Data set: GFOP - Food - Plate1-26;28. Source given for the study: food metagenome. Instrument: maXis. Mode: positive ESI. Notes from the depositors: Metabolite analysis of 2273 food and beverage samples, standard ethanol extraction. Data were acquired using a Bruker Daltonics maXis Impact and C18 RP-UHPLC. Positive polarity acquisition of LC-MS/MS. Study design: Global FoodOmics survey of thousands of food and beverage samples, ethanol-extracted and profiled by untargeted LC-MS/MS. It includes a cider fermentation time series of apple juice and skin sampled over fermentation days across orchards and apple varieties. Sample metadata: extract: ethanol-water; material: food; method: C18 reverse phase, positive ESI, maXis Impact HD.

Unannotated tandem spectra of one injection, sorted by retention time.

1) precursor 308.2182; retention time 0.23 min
84.9611 31
102.9696 7
112.1145 11
129.1366 7
144.9838 7
158.9982 7
162.9955 29
172.9787 10
178.9701 6
182.9660 12
190.9896 29
192.9880 10
194.9475 10
198.9399 11
200.9753 18
206.9652 16
212.9552 7
214.9189 6
216.1234 18
216.9488 37
217.9543 9
218.9495 8
218.9837 100
219.9862 25
220.9829 26
221.9802 6
222.9437 10
230.9688 8
234.9616 63
235.9641 22
236.9602 11
240.9574 10
248.9816 9
252.9725 22
258.9638 14
276.9739 7

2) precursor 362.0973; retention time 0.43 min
85.0301 18
97.0308 18
101.0254 5
109.0285 6
110.0741 6
115.0394 11
127.0389 84
128.0252 7
128.0454 5
130.0530 4
136.0748 8
140.0239 7
145.0497 39
146.0507 4
151.0409 29
152.0402 6
158.9984 8
161.0284 6
163.0618 17
170.9964 7
176.0809 7
177.0076 7
182.0342 8
185.0437 23
189.0068 5
191.0402 19
200.0444 9
201.0038 6
203.0530 100
219.0171 11
221.1054 15
237.0300 5
249.0965 6
261.0323 19
279.0361 9
321.0481 5

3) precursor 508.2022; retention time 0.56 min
120.0807 73
121.0866 7
127.0386 5
136.0755 4
145.0546 6
149.0592 3
165.0563 8
166.0575 5
166.0871 100
167.0894 9
175.0832 3
182.0767 5
248.0922 3
311.0732 5
311.1250 13
367.0869 4

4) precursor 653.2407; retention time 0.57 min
123.0447 1
130.0508 4
136.0765 15
137.0792 1
147.0446 1
165.0555 23
166.0595 3
182.0815 67
183.0848 8
202.0859 2
248.0928 6
249.0951 1
265.1191 1
294.0964 10
295.1027 2
311.1239 100
312.1267 15
313.1299 2

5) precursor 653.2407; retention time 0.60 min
123.0479 1
130.0494 4
136.0758 14
137.0793 1
165.0554 28
166.0586 3
182.0368 1
182.0821 69
183.0854 7
202.0874 2
248.0923 6
293.1124 2
294.0981 11
295.1024 2
311.1244 100
312.1264 16
313.1295 3

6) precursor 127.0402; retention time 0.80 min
109.0310 12
127.0397 100

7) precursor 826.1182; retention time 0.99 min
146.0597 1
188.0713 25
189.0732 3
203.0539 2
205.0988 15
206.1008 2
540.0016 1
622.0290 100
623.0315 14
624.0383 2
644.0155 2

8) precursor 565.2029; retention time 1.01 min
132.0815 2
144.0811 2
146.0615 10
147.0648 2
159.0931 5
170.0596 1
188.0713 100
189.0753 11
205.0979 31
206.0952 3
383.0954 11
384.1004 2

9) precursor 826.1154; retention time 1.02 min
188.0710 23
189.0737 2
203.0540 7
205.0985 12
206.1014 3
622.0291 100
623.0305 13
624.0401 2
644.0217 5

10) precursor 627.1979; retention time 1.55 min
120.0830 4
166.0869 7
240.0570 6
295.1304 11
333.0789 10
334.0701 3
351.0859 51
352.0757 6
369.0993 12
370.1070 3
395.9819 2
478.0012 4
478.9868 3
479.9935 2
498.1557 8
541.0004 3
542.0151 10
554.1118 2
560.0139 3
622.0237 3
623.0328 5
624.0325 100
625.0336 17
627.2018 5

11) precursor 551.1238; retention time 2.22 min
163.0401 53
164.0416 13
195.0876 100
196.0898 12
329.0538 5
411.0596 6
429.0718 8

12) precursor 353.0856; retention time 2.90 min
149.0202 51
181.0538 5
197.1323 7
227.0542 23
353.0849 100

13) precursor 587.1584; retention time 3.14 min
110.0726 5
127.0407 3
129.1031 5
136.0757 3
149.0247 3
159.1145 7
185.0419 4
187.1056 2
189.0955 2
193.0972 2
217.0836 4
227.0530 2
243.0612 2
244.1296 2
285.1753 2
298.1503 3
299.1560 2
317.0842 2
329.0836 8
330.0857 2
346.1269 3
399.1252 9
400.2377 2
411.1859 4
443.1185 4
455.1146 3
456.1181 2
461.1263 39
462.1266 8
494.2780 2
525.1583 4
527.1358 4
528.2896 2
558.0175 5
585.3724 3
587.1597 100

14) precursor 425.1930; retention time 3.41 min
110.0736 4
127.0390 4
129.1029 7
136.0775 8
147.0892 18
148.0913 4
245.1266 5
263.1366 8
281.1424 8
323.1620 11
363.1931 12
364.1939 6
365.1706 23
366.1717 4
407.1783 3
425.1913 100

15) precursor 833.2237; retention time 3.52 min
255.0644 100
256.0681 17
257.0716 2
417.1160 18
418.1194 4

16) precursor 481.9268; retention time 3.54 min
70.0658 2
86.0980 3
91.0391 2
97.0260 1
110.0734 4
120.0818 5
129.0691 2
129.1036 3
137.0579 2
151.0373 2
159.1143 1
162.0893 3
175.1202 3
184.0731 5
197.1297 2
207.1118 12
208.1167 2
226.1127 1
235.1107 2
236.1075 2
240.1373 2
307.1284 2
313.1518 1
318.9781 2
319.0443 100
320.0466 20
321.0523 4
442.2284 2
450.7357 5
451.2340 3

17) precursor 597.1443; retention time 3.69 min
84.0840 7
86.0981 15
102.0548 4
110.0711 10
129.1024 15
136.0771 4
141.1038 4
143.1175 8
145.0516 5
147.0472 5
153.0190 5
163.0390 4
175.0386 42
176.0445 5
177.0522 5
181.0510 24
200.1387 5
207.0656 100
208.0719 13
221.1035 9
222.1083 4
228.1310 4
249.0983 15
258.1426 4
271.0601 35
272.0597 8
287.0539 4
289.0679 9
377.1552 9
407.1988 8

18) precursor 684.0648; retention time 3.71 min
84.0801 1
86.0994 3
110.0699 4
129.1036 5
130.0512 1
140.0715 9
141.0754 2
143.1193 3
146.0608 2
147.0772 2
174.0524 1
187.1059 2
200.1381 2
204.0652 11
205.0691 2
206.0778 4
221.1032 4
249.0976 5
259.1081 8
273.1214 2
284.1595 1
287.1030 2
301.1188 65
302.1213 14
313.1212 6
319.1295 100
320.1331 22
321.1392 3
335.1237 4
337.1400 23
338.1414 4
345.1436 9
346.1488 2
663.2656 2
682.3257 1
684.0637 2

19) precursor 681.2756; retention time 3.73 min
110.0732 1
129.1020 2
140.0709 8
141.0750 1
174.0559 2
204.0661 12
205.0683 2
206.0814 6
255.1118 1
259.1089 10
260.1112 2
273.1261 2
283.1074 1
301.1182 67
302.1215 10
303.1265 1
313.1182 9
314.1206 1
319.1291 100
320.1328 20
321.1328 2
335.1215 4
337.1394 19
338.1423 4
345.1455 9
346.1461 2
663.2678 2

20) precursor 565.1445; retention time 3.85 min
110.0676 6
129.1015 15
177.0531 33
178.0540 5
184.0687 6
271.0545 100
272.0581 22
342.9826 6
360.9945 19
363.0320 7
365.9985 14
384.0039 5
396.9966 5

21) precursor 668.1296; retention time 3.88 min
86.0952 4
102.0534 1
110.0714 4
129.1033 4
137.0585 2
176.0727 2
217.0791 2
249.0692 2
249.1087 2
255.0654 3
271.0570 57
272.0626 9
273.0680 3
338.1270 2
345.0248 4
363.0392 10
369.1445 2
370.1451 2
405.0452 2
433.1065 3
455.1035 2
477.9771 2
489.0670 1
510.2231 6
539.9948 4
558.0098 2
579.0582 8
580.0553 2
581.0527 1
597.0630 10
598.0475 2
617.3032 2
621.8857 2
622.0235 100
623.0255 10
624.0304 4

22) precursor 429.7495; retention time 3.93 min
86.0987 3
115.0416 4
120.0801 3
123.1182 6
129.1024 3
159.0661 15
173.0928 5
187.1127 5
207.1383 3
216.1233 48
229.1169 3
270.9942 4
271.0600 100
272.0619 5
369.1696 3
427.3395 3

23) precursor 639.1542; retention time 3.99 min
84.0829 3
86.0967 4
110.0739 4
119.0505 3
120.0809 4
129.1029 17
145.0494 3
147.0432 8
151.0384 3
175.0385 37
176.0434 4
177.0536 5
181.0496 9
182.0554 3
184.0749 3
200.1326 3
207.0656 100
208.0682 12
229.1163 3
285.0760 7
436.7371 3
485.2615 6

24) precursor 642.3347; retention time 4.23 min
86.0974 6
110.0736 7
134.0452 3
147.0449 6
157.1337 9
166.0906 2
175.0395 33
176.0433 4
181.0497 14
185.1293 2
199.1073 7
207.0656 100
208.0696 20
209.0704 2
227.1023 4
228.1084 2
239.1163 4
249.0734 4
249.1008 2
259.0925 2
271.0629 4
356.1447 6
358.1646 2
363.0391 6
404.1875 5
417.2123 2
446.2252 3
455.2125 3
456.2168 2
467.7410 2
468.2407 2
541.2681 4
549.0825 2
550.2767 12
550.7742 6
551.2756 5

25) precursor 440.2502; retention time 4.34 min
133.0656 100

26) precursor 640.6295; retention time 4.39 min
86.0980 7
88.0409 3
116.0346 3
134.0453 22
157.0637 4
157.1327 4
175.0724 4
185.0568 2
189.0498 3
203.0669 8
207.0649 3
213.0494 2
214.0363 3
231.0630 4
249.0727 11
250.0729 2
318.0972 2
333.0630 100
334.0662 10
335.0588 2
622.8024 2
636.2967 2
636.7940 2

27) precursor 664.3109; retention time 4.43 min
86.0963 4
97.0288 4
120.0804 4
127.0407 6
134.0440 6
145.0479 5
147.0778 3
147.1170 3
201.1303 3
204.0651 8
205.0717 11
255.0665 4
259.1057 5
301.1174 33
319.1287 57
320.1323 10
335.1262 3
336.1302 3
337.1388 16
437.3425 3
540.0030 4
622.0298 100
623.0406 9

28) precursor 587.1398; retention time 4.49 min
109.0284 2
127.0398 4
137.0240 14
138.0293 1
145.0508 2
155.0334 3
173.0443 4
227.0538 2
271.0608 100
272.0642 14
273.0667 2
281.0624 3
299.0762 1
558.0193 2

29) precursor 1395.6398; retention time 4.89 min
85.0294 3
97.0291 7
109.0299 10
115.0412 3
127.0396 34
128.0436 3
139.0398 2
141.0187 4
145.0498 6
157.0495 25
158.0531 2
159.0298 2
163.0609 12
169.0504 10
175.0606 73
176.0645 6
177.0406 2
187.0609 100
188.0643 8
229.0707 10
247.0816 87
248.0850 10
249.0880 2
265.0911 3
283.0824 2
289.0915 6
321.0812 3
343.1029 2
421.1341 74
421.3435 2
422.1371 15
423.1393 3
439.3559 5
440.3602 2
457.3688 5
458.3738 2

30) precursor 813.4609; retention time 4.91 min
86.0983 10
109.1043 6
135.1192 9
141.0189 65
145.0502 16
159.0277 21
161.1330 6
163.0615 34
175.1501 7
177.0405 9
187.1491 6
189.1592 8
199.1855 8
201.1635 8
203.1834 9
205.1613 7
207.1753 9
215.1803 9
219.1757 10
220.1767 7
228.1385 9
245.1871 7
263.2052 8
317.2450 8
381.3147 10
399.3222 7
409.3457 7
421.3455 44
422.3488 27
439.3554 100
440.3584 42
441.3658 8
457.3685 93
458.3708 28
615.3862 9
616.3913 8

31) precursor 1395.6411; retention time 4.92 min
97.0294 5
109.0294 22
115.0402 3
127.0393 23
128.0440 2
139.0392 5
141.0183 5
145.0503 7
157.0499 15
159.0293 2
163.0600 9
169.0501 65
170.0541 6
175.0603 40
176.0641 3
177.0411 2
187.0607 55
188.0622 5
229.0709 8
247.0815 100
248.0847 11
249.0876 2
289.0922 4
321.0817 3
339.0926 2
421.1339 79
421.3456 3
422.1375 16
423.1397 4
425.3420 2
437.3427 4
439.3578 5
440.3620 2
455.3502 5
457.3666 6
473.3639 3

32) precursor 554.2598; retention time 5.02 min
74.0614 4
86.0988 3
119.0514 4
130.0698 3
132.1020 5
136.0763 100
137.0787 10
146.0601 6
158.0858 6
159.0909 32
169.0768 18
181.0972 27
182.1005 4
184.0679 3
186.1007 4
197.0696 7
209.0927 23
210.0963 5
245.1248 11
257.0949 5
265.1176 4
268.1456 6
270.1293 3
273.1226 20
274.1254 4
301.1187 5
301.1552 13
302.1558 5
318.1460 10
318.1765 5
345.1934 4
374.1779 3
384.1556 7
401.1828 7
402.1644 5
542.2338 3

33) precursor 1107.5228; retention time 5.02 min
136.0758 17
141.0191 18
145.0500 11
159.0290 11
159.0927 46
163.0609 30
169.0768 12
273.1234 12
301.1552 14
318.1453 16
318.1814 33
384.1557 12
401.1813 28
402.1801 10
419.1933 31
421.3454 62
422.3501 17
439.3578 100
440.3628 30
457.3668 29
458.3717 9
542.2395 22
560.2487 21
570.2339 13
571.3992 12
587.2607 23
588.2516 24
605.2708 12
615.3863 11
701.3293 9
719.3448 19
736.3658 13
958.4081 31
959.4086 13
976.4178 9
1107.5173 19

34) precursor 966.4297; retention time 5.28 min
70.0666 3
72.0825 2
86.0981 3
110.0728 4
120.0814 19
121.0847 2
143.1179 2
183.1513 2
217.1187 41
218.1212 6
219.1496 1
235.1206 2
354.1778 3
912.3979 1
919.4147 2
919.6630 3
919.9147 4
920.1611 3
920.4160 2
941.1684 3
941.4132 4
941.6645 5
941.9168 3
942.1659 3
958.9266 2
959.1788 3
959.4329 4
959.6832 4
959.9313 3
960.1793 1
961.6766 3
961.9224 3
962.1835 4
962.4329 3
962.6776 3
966.4295 100

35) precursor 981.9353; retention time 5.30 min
70.0670 3
72.0821 4
86.0979 3
110.0718 4
120.0814 23
121.0849 2
143.1190 2
171.1126 6
177.0864 6
199.1084 8
235.1192 2
274.1402 40
275.1451 5
411.1966 4
933.9161 4
934.1667 3
934.4178 4
934.6693 3
955.6693 4
955.9210 5
956.1632 4
956.4229 3
973.4409 3
973.6887 5
973.9424 5
974.1836 3
974.4366 2
975.6766 3
975.9285 5
976.1802 7
976.4299 5
976.6821 5
976.9305 3
980.1841 51
980.4341 100
981.9368 11

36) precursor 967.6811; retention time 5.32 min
70.0674 3
72.0827 3
86.0972 3
110.0722 5
120.0815 22
121.0839 2
143.1179 3
217.1188 46
218.1221 5
219.1511 2
235.1204 2
354.1776 4
904.9023 2
919.4155 2
919.6652 3
919.9124 3
920.1596 3
941.1661 3
941.4094 5
941.6672 5
941.9136 4
942.1664 3
950.9314 2
958.9352 3
959.1820 5
959.4288 4
959.6824 4
959.9285 3
961.6772 3
961.9229 4
962.1805 4
962.4246 3
962.6834 2
965.9293 47
966.1804 100
967.6823 11

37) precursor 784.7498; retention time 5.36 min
70.0668 9
72.0831 6
86.0982 11
102.0565 7
103.0546 5
110.0729 14
120.0815 100
121.0846 8
143.1179 15
169.0527 3
171.1133 12
177.0874 10
183.1484 3
199.1095 10
217.1297 5
219.1482 10
235.1175 3
245.1642 3
247.1428 4
274.1393 53
275.1425 11
304.1665 4
393.1875 4
411.2001 4
437.3408 3
439.3622 3
479.2202 3
497.0804 3
759.7383 4
765.1355 3
779.1520 3

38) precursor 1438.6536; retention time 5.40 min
109.0292 23
127.0396 6
139.0400 3
141.0187 5
145.0502 4
159.0294 3
163.0607 8
169.0503 93
170.0537 8
177.0404 2
211.0609 10
219.1756 2
229.0709 2
271.0815 24
272.0842 3
289.0927 2
321.0821 2
331.1026 100
332.1061 14
333.1081 3
339.0920 2
381.3154 2
403.3358 2
421.3468 16
422.3499 6
439.3573 31
440.3613 9
441.3676 2
457.3682 25
458.3713 7
463.1435 2
597.3792 3
615.3892 6
616.3935 2
633.3981 3
651.4095 2

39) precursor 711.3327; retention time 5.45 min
97.0291 5
109.0292 100
110.0317 10
111.0444 3
127.0393 32
129.0553 4
139.0379 16
141.0185 16
145.0486 3
147.0655 5
159.0296 8
163.0605 4
169.0497 97
170.0520 10
175.1476 4
177.1659 3
189.1625 5
191.1817 6
193.1566 4
201.1652 6
203.1790 4
211.0604 9
215.1791 5
219.1756 7
263.1970 4
271.0828 7
303.2299 3
331.1020 22
332.1040 4
421.3470 26
422.3489 8
439.3571 29
440.3568 13
457.3672 35
458.3698 12
615.3837 3

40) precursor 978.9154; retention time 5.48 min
70.0683 6
72.0832 7
86.0982 17
110.0716 10
120.0815 100
121.0849 13
157.1330 10
171.1128 8
177.0891 10
199.1084 18
217.1208 7
219.1508 13
233.1665 8
235.1214 6
256.1302 7
261.1595 8
274.1406 78
275.1439 9
393.1873 7
411.2026 13
439.3542 5
942.3918 5
971.4081 5
971.9250 9
972.1581 6
975.6818 8
975.9333 10
976.1779 18
976.4315 14
976.6847 14
976.9144 12
977.1689 6
978.9089 17
